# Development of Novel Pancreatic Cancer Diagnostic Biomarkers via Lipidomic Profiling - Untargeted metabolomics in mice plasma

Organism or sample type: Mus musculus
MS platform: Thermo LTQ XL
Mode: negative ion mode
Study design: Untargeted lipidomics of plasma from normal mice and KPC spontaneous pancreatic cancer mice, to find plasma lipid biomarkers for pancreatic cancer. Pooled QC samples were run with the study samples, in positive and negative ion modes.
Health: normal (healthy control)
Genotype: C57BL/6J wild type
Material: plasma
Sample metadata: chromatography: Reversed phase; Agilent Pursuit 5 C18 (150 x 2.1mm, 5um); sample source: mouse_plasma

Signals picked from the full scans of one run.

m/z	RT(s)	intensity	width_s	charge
800.5	388	7.4e4	8	1
744.6	388	4.5e4	5	-
383.4	388	2.6e4	4	-
115.3	391	4.2e4	9	-
239.1	392	2.8e4	36	-
115.3	392	4.1e4	13	-
160.9	394	3.4e4	18	-
138.0	394	2.7e4	35	-
257.2	394	2.6e4	17	-
173.0	394	2.6e5	40	-
173.1	394	3.8e4	17	-
285.2	394	3.0e4	15	-
299.3	394	2.9e4	15	-
826.6	397	7.0e4	6	1
187.0	399	1.2e5	34	-
175.0	400	9.0e4	28	-
250.1	400	7.8e4	68	-
207.0	400	2.9e4	6	-
423.3	400	2.3e4	3	-
193.0	403	3.2e4	17	-
747.6	405	9.8e4	5	1
669.6	405	2.0e4	7	-
115.3	406	4.4e4	15	-
93.4	406	2.9e4	3	-
850.6	409	4.8e4	8	-
851.6	411	2.5e4	6	-
513.3	412	2.7e4	4	-
103.0	412	1.5e5	19	-
207.0	412	3.2e4	11	-
153.0	412	2.1e4	17	-
762.5	413	1.1e5	5	1
327.2	413	2.0e4	4	-
115.3	414	2.7e4	13	-
356.3	416	3.7e4	6	-
582.5	416	1.3e5	6	1
826.6	418	7.0e4	6	1
93.4	418	1.9e4	8	-
738.5	421	5.6e4	5	1
111.0	422	5.3e4	20	-
171.0	423	1.3e4	13	-
